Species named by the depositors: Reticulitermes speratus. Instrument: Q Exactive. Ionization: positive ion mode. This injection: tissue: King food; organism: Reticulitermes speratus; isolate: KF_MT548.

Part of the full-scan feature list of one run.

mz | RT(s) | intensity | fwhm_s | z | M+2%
304.2769 | 826 | 4.8e4 | 56 | - | -
304.2926 | 826 | 3.9e4 | 24 | - | -
244.9981 | 828 | 3.2e4 | 39 | - | -
446.2914 | 830 | 2.8e4 | 78 | - | -
346.0321 | 830 | 2.1e4 | 65 | - | -
287.2083 | 832 | 3.7e4 | 60 | - | -
299.2583 | 833 | 3.8e4 | 21 | - | -
626.2350 | 833 | 2.1e4 | 23 | - | -
305.2324 | 836 | 3.7e4 | 43 | - | -
526.4319 | 837 | 3.4e4 | 81 | - | -
384.8382 | 837 | 2.5e4 | 31 | - | -
318.8869 | 839 | 2.6e4 | 13 | - | -
369.8082 | 839 | 2.4e4 | 77 | - | -
305.8987 | 839 | 2.3e4 | 18 | - | -
326.3051 | 841 | 3.2e4 | 8 | - | -
658.5102 | 841 | 2.5e4 | 181 | - | -
304.3093 | 843 | 7.6e4 | 10 | - | -
304.2718 | 843 | 7.0e4 | 82 | - | -
285.2211 | 843 | 2.1e4 | 17 | - | -
350.3266 | 846 | 4.2e4 | 43 | - | -
394.3528 | 846 | 3.2e4 | 41 | - | -
227.0703 | 848 | 6.2e4 | 866 | - | -
304.1854 | 848 | 4.2e4 | 18 | - | -
306.2997 | 849 | 6.3e4 | 66 | - | -
304.2820 | 851 | 3.2e4 | 34 | - | -
287.2735 | 851 | 2.5e4 | 61 | - | -
353.3525 | 853 | 5.0e4 | 8 | - | -
319.2992 | 853 | 4.6e4 | 8 | - | -
305.2690 | 853 | 2.6e4 | 19 | - | -
376.3187 | 854 | 7.6e4 | 12 | 1 | -
289.2736 | 854 | 4.7e4 | 28 | - | -
482.4057 | 854 | 3.6e4 | 53 | - | -
304.3157 | 854 | 2.5e4 | 28 | - | -
313.1436 | 854 | 2.3e4 | 98 | - | -
269.2262 | 855 | 7.1e4 | 11 | - | -
468.8438 | 857 | 8.1e4 | 10 | - | -
393.0656 | 857 | 7.5e4 | 9 | - | -
317.9355 | 857 | 6.8e4 | 8 | - | -
377.0186 | 857 | 6.6e4 | 8 | - | -
350.9468 | 857 | 6.5e4 | 8 | - | -
357.2360 | 857 | 2.8e4 | 56 | - | -
287.8885 | 860 | 1.1e5 | 8 | - | -
404.8164 | 860 | 9.4e4 | 8 | - | -
326.9202 | 860 | 6.0e4 | 10 | - | -
305.8989 | 860 | 3.7e4 | 8 | - | -
369.8081 | 860 | 2.8e4 | 16 | - | -
369.9283 | 860 | 2.8e4 | 15 | - | -
373.8507 | 860 | 2.5e4 | 40 | - | -
450.8261 | 860 | 2.3e4 | 66 | - | -
287.2004 | 862 | 2.1e4 | 21 | - | -
676.2981 | 864 | 2.6e4 | 195 | - | -
366.8649 | 864 | 2.2e4 | 41 | - | -
570.4580 | 865 | 3.5e4 | 29 | - | -
836.2385 | 865 | 2.3e4 | 161 | - | -
318.9079 | 867 | 2.5e4 | 98 | - | -
304.3062 | 869 | 9.5e4 | 65 | - | -
672.3434 | 869 | 3.5e4 | 10 | - | -
228.1958 | 869 | 2.9e4 | 27 | - | -
304.2629 | 870 | 9.7e4 | 11 | - | -
304.1861 | 870 | 7.6e4 | 11 | - | -
336.3261 | 871 | 1.1e5 | 11 | - | -
318.1536 | 871 | 2.2e4 | 180 | - | -
304.2980 | 873 | 9.8e4 | 14 | - | -
304.1947 | 873 | 8.6e4 | 61 | - | -
251.1643 | 873 | 2.1e4 | 165 | - | -
271.2055 | 876 | 3.6e4 | 13 | - | -
265.1954 | 878 | 4.9e4 | 95 | - | -
335.2947 | 878 | 3.4e4 | 12 | - | -
400.8117 | 878 | 2.9e4 | 142 | - | -
540.4993 | 878 | 2.8e4 | 7 | - | -
304.2768 | 880 | 3.7e4 | 11 | - | -
490.3179 | 880 | 3.2e4 | 54 | - | -
332.2070 | 880 | 2.5e4 | 192 | - | -
346.0320 | 880 | 2.2e4 | 93 | - | -
390.2769 | 881 | 1.1e5 | 12 | - | -
269.2262 | 881 | 8.6e4 | 11 | 1 | -
374.3030 | 881 | 5.2e4 | 12 | - | -
440.4099 | 883 | 6.0e4 | 11 | - | -
355.8766 | 885 | 1.0e5 | 9 | - | -
404.8164 | 885 | 7.5e4 | 7 | - | -
398.8117 | 885 | 4.3e4 | 9 | - | -
369.9285 | 885 | 4.0e4 | 11 | - | -
466.7995 | 885 | 3.2e4 | 17 | - | -
342.9675 | 885 | 2.9e4 | 12 | - | -
360.9544 | 885 | 2.7e4 | 22 | - | -
287.8885 | 887 | 9.5e4 | 7 | - | -
347.9461 | 887 | 8.5e4 | 7 | - | -
371.8506 | 887 | 5.8e4 | 9 | - | -
326.9201 | 887 | 5.4e4 | 11 | - | -
341.9240 | 887 | 2.4e4 | 20 | - | -
475.2972 | 889 | 3.0e4 | 8 | - | -
492.3241 | 890 | 9.9e4 | 10 | 1 | -
304.3183 | 892 | 2.6e4 | 17 | - | -
263.2368 | 894 | 2.5e4 | 19 | - | -
304.3125 | 895 | 5.3e4 | 24 | - | -
287.1707 | 895 | 2.1e4 | 34 | - | -
304.2718 | 896 | 7.1e4 | 42 | - | -
305.2689 | 896 | 2.9e4 | 37 | - | -
536.3221 | 896 | 2.3e4 | 8 | - | -
269.1750 | 896 | 2.2e4 | 70 | - | -
908.2599 | 898 | 2.1e4 | 68 | - | -
344.2276 | 900 | 2.1e4 | 79 | - | -
480.3088 | 903 | 5.4e4 | 9 | - | -
287.2083 | 903 | 3.8e4 | 13 | - | -
441.8885 | 903 | 3.2e4 | 31 | - | -
285.1542 | 904 | 3.0e4 | 51 | - | -
390.2771 | 904 | 2.6e4 | 7 | - | -
388.8563 | 904 | 2.5e4 | 175 | - | -
304.1980 | 907 | 6.2e4 | 21 | - | -
305.2689 | 910 | 2.7e4 | 20 | - | -
287.8884 | 912 | 1.1e5 | 9 | - | -
398.8114 | 912 | 5.5e4 | 9 | - | -
326.9202 | 912 | 5.2e4 | 11 | - | -
468.8453 | 912 | 4.2e4 | 13 | - | -
314.8501 | 912 | 3.3e4 | 11 | - | -
338.8416 | 912 | 2.3e4 | 86 | - | -
347.9462 | 914 | 1.0e5 | 8 | - | -
404.8164 | 914 | 9.4e4 | 6 | - | -
243.0430 | 914 | 7.8e4 | 16 | - | -
339.9038 | 914 | 7.6e4 | 39 | - | -
371.8503 | 914 | 7.2e4 | 8 | - | -
508.3039 | 914 | 5.9e4 | 8 | - | -
382.8385 | 914 | 5.0e4 | 12 | - | -
318.8871 | 914 | 4.4e4 | 9 | - | -
327.9187 | 914 | 3.8e4 | 13 | - | -
315.9960 | 914 | 3.6e4 | 11 | - | -
332.9106 | 914 | 3.5e4 | 22 | - | -
342.9675 | 914 | 3.3e4 | 12 | - | -
450.8264 | 914 | 2.9e4 | 33 | - | -
499.7659 | 914 | 2.7e4 | 22 | - | -
379.2492 | 914 | 2.3e4 | 65 | - | -
355.2845 | 914 | 2.1e4 | 136 | - | -
409.2015 | 916 | 2.7e4 | 41 | - | -
304.3032 | 918 | 9.0e4 | 34 | 1 | -
273.2210 | 918 | 7.2e4 | 14 | 1 | -
285.2212 | 918 | 4.6e4 | 9 | - | -
698.2561 | 921 | 2.4e4 | 42 | - | -
390.3580 | 921 | 2.3e4 | 7 | - | -
280.2637 | 924 | 4.5e4 | 26 | - | -
305.2324 | 924 | 3.7e4 | 43 | - | -
316.0022 | 924 | 2.2e4 | 24 | - | -
304.2932 | 929 | 4.7e4 | 7 | - | -
304.2976 | 932 | 9.0e4 | 8 | - | -
304.1914 | 932 | 7.5e4 | 22 | 1 | -
304.2769 | 932 | 4.3e4 | 52 | - | -
794.3252 | 935 | 2.6e4 | 69 | - | -
335.2217 | 935 | 2.2e4 | 28 | - | -
305.2324 | 937 | 3.8e4 | 14 | - | -
377.0188 | 938 | 3.4e4 | 7 | - | -
408.1958 | 938 | 2.4e4 | 8 | - | -
304.3103 | 944 | 6.5e4 | 14 | - | -
425.3025 | 946 | 4.7e4 | 9 | - | -
352.3208 | 946 | 3.1e4 | 13 | - | -
305.2689 | 946 | 2.5e4 | 9 | - | -
355.3210 | 947 | 4.9e4 | 9 | - | -
363.1726 | 947 | 2.4e4 | 49 | - | -
318.2633 | 947 | 2.1e4 | 122 | - | -
446.2912 | 949 | 2.8e4 | 46 | - | -
287.2004 | 949 | 2.3e4 | 17 | - | -
378.2322 | 951 | 2.4e4 | 83 | - | -
270.2794 | 952 | 2.1e4 | 121 | - | -
388.2541 | 955 | 2.5e4 | 284 | - | -
392.9936 | 957 | 1.0e5 | 6 | - | -
318.9434 | 957 | 8.9e4 | 10 | - | -
423.2753 | 957 | 8.3e4 | 18 | - | -
406.8169 | 957 | 8.2e4 | 13 | - | -
331.9155 | 957 | 7.8e4 | 8 | - | -
320.9441 | 957 | 7.0e4 | 6 | - | -
314.9434 | 957 | 5.6e4 | 6 | - | -
401.2619 | 957 | 5.1e4 | 26 | - | -
354.9318 | 957 | 4.9e4 | 8 | - | -
652.4119 | 957 | 4.7e4 | 37 | - | -
432.2805 | 957 | 4.0e4 | 34 | - | -
379.2490 | 957 | 3.8e4 | 29 | - | -
343.1648 | 957 | 3.8e4 | 41 | - | -
485.8332 | 957 | 3.7e4 | 12 | - | -
304.1861 | 958 | 6.7e4 | 17 | - | -
347.9462 | 961 | 1.0e5 | 7 | 1 | 32
355.8766 | 961 | 9.9e4 | 10 | - | -
287.8885 | 961 | 8.7e4 | 9 | - | -
371.8502 | 961 | 5.4e4 | 9 | - | -
326.9201 | 961 | 5.3e4 | 10 | - | -
398.8119 | 961 | 4.9e4 | 10 | - | -
466.7996 | 961 | 3.3e4 | 11 | - | -
318.8871 | 961 | 3.0e4 | 12 | - | -
287.2083 | 961 | 2.7e4 | 27 | - | -
285.2211 | 961 | 2.4e4 | 23 | - | -
314.8503 | 962 | 2.5e4 | 12 | - | -
295.0036 | 964 | 3.0e4 | 38 | - | -
287.2005 | 964 | 2.2e4 | 36 | - | -
283.8996 | 964 | 2.2e4 | 16 | - | -
304.2921 | 967 | 2.2e4 | 11 | - | -
583.3858 | 969 | 6.7e4 | 10 | 1 | -
446.1208 | 971 | 2.8e4 | 66 | - | -
273.2211 | 973 | 4.6e4 | 10 | - | -
352.3207 | 974 | 2.9e4 | 15 | - | -
366.8650 | 974 | 2.2e4 | 26 | - | -
452.3221 | 974 | 2.1e4 | 24 | - | -
393.2405 | 975 | 2.7e4 | 10 | - | -
275.9382 | 975 | 2.1e4 | 24 | - | -
304.1995 | 977 | 7.1e4 | 10 | - | -
305.2690 | 977 | 2.9e4 | 15 | - | -
304.1784 | 978 | 4.7e4 | 53 | - | -
300.2904 | 978 | 2.6e4 | 12 | - | -
270.2064 | 978 | 2.2e4 | 10 | - | -
304.2820 | 981 | 2.5e4 | 15 | - | -
304.1891 | 983 | 5.9e4 | 7 | - | -
451.2123 | 983 | 4.1e4 | 7 | - | -
424.2509 | 983 | 3.0e4 | 9 | - | -
465.2773 | 983 | 2.9e4 | 9 | - | -
483.3011 | 983 | 2.3e4 | 7 | - | -
385.3789 | 987 | 7.2e4 | 15 | 1 | -
305.8988 | 987 | 2.9e4 | 12 | - | -
298.8782 | 987 | 2.1e4 | 73 | - | -
906.2596 | 990 | 2.5e4 | 104 | - | -
414.1729 | 990 | 2.5e4 | 17 | - | -
349.9973 | 990 | 2.1e4 | 61 | - | -
305.0549 | 990 | 2.1e4 | 35 | - | -
354.9319 | 992 | 1.1e5 | 10 | - | -
364.9864 | 992 | 1.0e5 | 7 | - | -
404.8165 | 992 | 8.1e4 | 12 | - | -
228.0075 | 992 | 7.9e4 | 5 | - | -
342.9677 | 992 | 7.5e4 | 8 | - | -
608.3853 | 992 | 6.7e4 | 10 | - | -
245.0432 | 992 | 6.5e4 | 9 | - | -
247.0865 | 992 | 6.4e4 | 13 | - | -
326.9206 | 992 | 5.9e4 | 17 | - | -
233.0709 | 992 | 5.8e4 | 7 | - | -
244.0193 | 992 | 5.5e4 | 9 | - | -
304.2718 | 994 | 8.1e4 | 171 | - | -
269.2473 | 994 | 2.3e4 | 58 | - | -
356.3525 | 996 | 7.2e4 | 16 | - | -
299.3506 | 996 | 5.9e4 | 23 | - | -
270.3154 | 996 | 5.2e4 | 15 | - | -
281.0999 | 996 | 2.1e4 | 39 | - | -
511.3283 | 997 | 9.1e4 | 18 | 2 | -
564.3599 | 997 | 6.8e4 | 24 | - | -
423.7769 | 997 | 4.1e4 | 19 | - | -
550.2177 | 997 | 4.0e4 | 22 | - | -
281.2474 | 997 | 3.7e4 | 28 | - | -
533.3416 | 997 | 2.2e4 | 30 | - | -
452.3222 | 997 | 2.2e4 | 40 | - | -
743.2496 | 999 | 1.1e5 | 7 | - | -
678.3330 | 999 | 1.0e5 | 9 | - | -
489.8172 | 999 | 9.8e4 | 27 | 2 | -
682.3624 | 999 | 9.7e4 | 7 | - | -
781.3170 | 999 | 8.7e4 | 7 | - | -
727.2772 | 999 | 8.3e4 | 7 | - | -
805.2180 | 999 | 7.4e4 | 7 | - | -
657.3118 | 999 | 6.8e4 | 7 | - | -
856.3390 | 999 | 6.8e4 | 7 | - | -
287.2382 | 999 | 5.4e4 | 107 | - | -
273.2213 | 999 | 5.3e4 | 9 | - | -
304.2769 | 999 | 5.3e4 | 48 | - | -
304.2939 | 999 | 5.2e4 | 16 | - | -
476.3069 | 999 | 5.1e4 | 70 | - | -
698.2571 | 999 | 4.9e4 | 11 | - | -
721.2559 | 999 | 4.5e4 | 7 | - | -
667.7758 | 999 | 4.4e4 | 7 | - | -
379.2490 | 999 | 4.2e4 | 12 | - | -
357.2361 | 999 | 3.9e4 | 13 | - | -
495.2532 | 999 | 3.1e4 | 20 | - | -
430.3890 | 999 | 2.5e4 | 16 | - | -
365.2286 | 999 | 2.2e4 | 41 | - | -
269.2111 | 1003 | 2.7e4 | 19 | - | -
318.1914 | 1003 | 2.1e4 | 110 | - | -
482.4055 | 1005 | 2.7e4 | 43 | - | -
357.9273 | 1005 | 2.5e4 | 55 | - | -
304.3034 | 1009 | 1.0e5 | 68 | - | -
287.2737 | 1009 | 2.6e4 | 23 | - | -
290.2306 | 1009 | 2.3e4 | 71 | - | -
422.2900 | 1010 | 3.0e4 | 46 | - | -
252.1231 | 1010 | 2.1e4 | 33 | - | -
354.3363 | 1012 | 4.1e4 | 9 | - | -
763.2199 | 1012 | 2.6e4 | 20 | - | -
275.2368 | 1012 | 2.3e4 | 31 | - | -
458.1618 | 1012 | 2.1e4 | 23 | - | -
335.2215 | 1012 | 2.1e4 | 20 | - | -
304.3117 | 1013 | 6.2e4 | 20 | - | -
304.1898 | 1015 | 1.0e5 | 50 | - | -
270.2793 | 1015 | 2.6e4 | 36 | - | -
305.2688 | 1016 | 2.7e4 | 30 | - | -
414.1729 | 1016 | 2.4e4 | 32 | - | -
355.8766 | 1019 | 1.0e5 | 15 | - | -
256.2634 | 1019 | 7.8e4 | 10 | - | -
287.8884 | 1019 | 7.4e4 | 15 | - | -
349.9470 | 1019 | 3.4e4 | 42 | - | -
346.9385 | 1019 | 2.5e4 | 37 | - | -
388.8434 | 1019 | 2.5e4 | 42 | - | -
482.7731 | 1019 | 2.4e4 | 15 | - | -
384.8381 | 1019 | 2.2e4 | 42 | - | -
371.8505 | 1021 | 4.7e4 | 13 | - | -
326.9202 | 1021 | 4.5e4 | 13 | - | -
315.9961 | 1021 | 3.1e4 | 17 | - | -
414.7850 | 1021 | 2.6e4 | 10 | - | -
317.9853 | 1021 | 2.4e4 | 46 | - | -
347.9461 | 1025 | 1.0e5 | 13 | - | -
404.8165 | 1025 | 7.3e4 | 13 | - | -
398.8114 | 1025 | 5.6e4 | 15 | - | -
369.9285 | 1025 | 4.2e4 | 10 | - | -
342.9675 | 1025 | 3.9e4 | 11 | - | -
305.8988 | 1025 | 2.9e4 | 14 | - | -
450.8261 | 1025 | 2.8e4 | 62 | - | -
318.8869 | 1025 | 2.7e4 | 10 | - | -
366.8647 | 1025 | 2.5e4 | 162 | - | -
360.9544 | 1025 | 2.4e4 | 32 | - | -
323.9258 | 1025 | 2.1e4 | 25 | - | -
318.9082 | 1027 | 2.1e4 | 38 | - | -
305.2324 | 1031 | 3.9e4 | 28 | - | -
304.3066 | 1032 | 7.5e4 | 21 | 1 | -
287.2083 | 1032 | 3.2e4 | 19 | - | -
305.0549 | 1032 | 2.2e4 | 75 | - | -
331.9155 | 1034 | 2.6e4 | 32 | - | -
358.9955 | 1035 | 4.6e4 | 25 | - | -
304.1994 | 1035 | 4.4e4 | 14 | - | -
344.0343 | 1035 | 2.5e4 | 98 | - | -
285.2211 | 1037 | 2.9e4 | 11 | - | -
332.9109 | 1037 | 2.2e4 | 18 | - | -
406.8168 | 1037 | 2.2e4 | 30 | - | -
676.2983 | 1038 | 2.1e4 | 154 | - | -
304.2769 | 1040 | 4.7e4 | 59 | - | -
301.2014 | 1042 | 2.2e4 | 52 | - | -
336.3262 | 1048 | 3.1e4 | 9 | - | -
441.8885 | 1048 | 2.4e4 | 81 | - | -
304.2819 | 1051 | 2.4e4 | 11 | - | -
379.9179 | 1051 | 2.2e4 | 11 | - | -
304.3101 | 1053 | 7.3e4 | 12 | - | -
345.0180 | 1053 | 2.8e4 | 27 | - | -
287.2004 | 1053 | 2.5e4 | 91 | - | -
558.1721 | 1059 | 2.8e4 | 8 | - | -
371.1009 | 1061 | 8.1e4 | 14 | 1 | -
287.2083 | 1064 | 3.4e4 | 44 | - | -
287.2739 | 1064 | 2.1e4 | 54 | - | -
304.2985 | 1065 | 6.3e4 | 8 | - | -
496.4213 | 1065 | 2.5e4 | 15 | - | -
376.3187 | 1065 | 2.3e4 | 6 | - | -
336.3263 | 1067 | 9.4e4 | 9 | 1 | -
344.2277 | 1067 | 2.4e4 | 11 | - | -
304.2922 | 1068 | 3.0e4 | 31 | - | -
468.8012 | 1070 | 2.3e4 | 15 | - | -
305.2324 | 1076 | 3.6e4 | 32 | - | -
452.3948 | 1079 | 2.8e4 | 13 | - | -
299.3063 | 1081 | 3.7e4 | 10 | - | -
304.3037 | 1082 | 7.0e4 | 25 | - | -
373.9629 | 1084 | 8.8e4 | 7 | - | -
350.9465 | 1084 | 7.8e4 | 10 | - | -
392.9938 | 1084 | 7.0e4 | 7 | - | -
359.9936 | 1084 | 6.3e4 | 9 | - | -
244.0200 | 1084 | 3.5e4 | 14 | - | -
331.9152 | 1084 | 3.5e4 | 14 | - | -
354.9318 | 1084 | 2.7e4 | 34 | - | -
349.9470 | 1084 | 2.6e4 | 44 | - | -
524.3715 | 1086 | 6.6e4 | 11 | - | -
290.2318 | 1091 | 2.2e4 | 21 | - | -
408.3683 | 1093 | 3.5e4 | 10 | - | -
287.1664 | 1093 | 2.3e4 | 107 | - | -
381.8403 | 1094 | 2.7e4 | 95 | - | -
304.2872 | 1098 | 2.9e4 | 22 | - | -
659.2714 | 1099 | 3.3e4 | 65 | - | -
305.2324 | 1102 | 3.6e4 | 17 | - | -
336.9092 | 1102 | 2.9e4 | 39 | - | -
515.7400 | 1102 | 2.3e4 | 20 | - | -
526.4320 | 1104 | 2.4e4 | 36 | - | -
444.4049 | 1106 | 2.5e4 | 152 | - | -
380.0192 | 1108 | 2.1e4 | 14 | - | -
355.8765 | 1110 | 9.5e4 | 9 | - | -
287.8884 | 1110 | 8.5e4 | 9 | - | -
304.1873 | 1110 | 7.3e4 | 11 | - | -
404.8167 | 1110 | 5.1e4 | 7 | - | -
382.8385 | 1110 | 4.7e4 | 17 | - | -
398.8117 | 1110 | 4.6e4 | 17 | - | -
326.9200 | 1110 | 4.4e4 | 19 | - | -
371.8503 | 1110 | 4.1e4 | 7 | - | -
369.9285 | 1110 | 3.1e4 | 22 | - | -
499.7657 | 1110 | 2.7e4 | 17 | - | -
360.9544 | 1110 | 2.5e4 | 24 | - | -
626.4630 | 1110 | 2.2e4 | 7 | - | -
364.3422 | 1110 | 2.1e4 | 14 | - | -
234.9471 | 1112 | 3.2e4 | 15 | - | -
314.8503 | 1112 | 2.6e4 | 34 | - | -
353.8341 | 1113 | 2.2e4 | 202 | - | -
533.3411 | 1115 | 2.5e4 | 43 | - | -
251.0370 | 1115 | 2.2e4 | 27 | - | -
304.1913 | 1117 | 8.1e4 | 17 | - | -
305.2688 | 1117 | 3.0e4 | 46 | - | -
318.1537 | 1117 | 2.3e4 | 227 | - | -
437.7956 | 1119 | 2.6e4 | 115 | - | -
410.2116 | 1120 | 3.7e4 | 8 | - | -
441.2528 | 1120 | 3.1e4 | 10 | - | -
327.3252 | 1121 | 4.6e4 | 8 | - | -
304.2819 | 1125 | 3.9e4 | 66 | - | -
320.3160 | 1125 | 2.2e4 | 11 | - | -
346.0321 | 1125 | 2.2e4 | 217 | - | -
349.9972 | 1127 | 2.6e4 | 99 | - | -
305.2324 | 1128 | 4.1e4 | 23 | - | -
287.2083 | 1128 | 3.8e4 | 38 | - | -
300.2023 | 1129 | 2.2e4 | 55 | - | -
270.8546 | 1131 | 3.8e4 | 278 | 3 | -
361.9126 | 1131 | 2.3e4 | 66 | - | -
304.2628 | 1132 | 1.1e5 | 54 | - | -
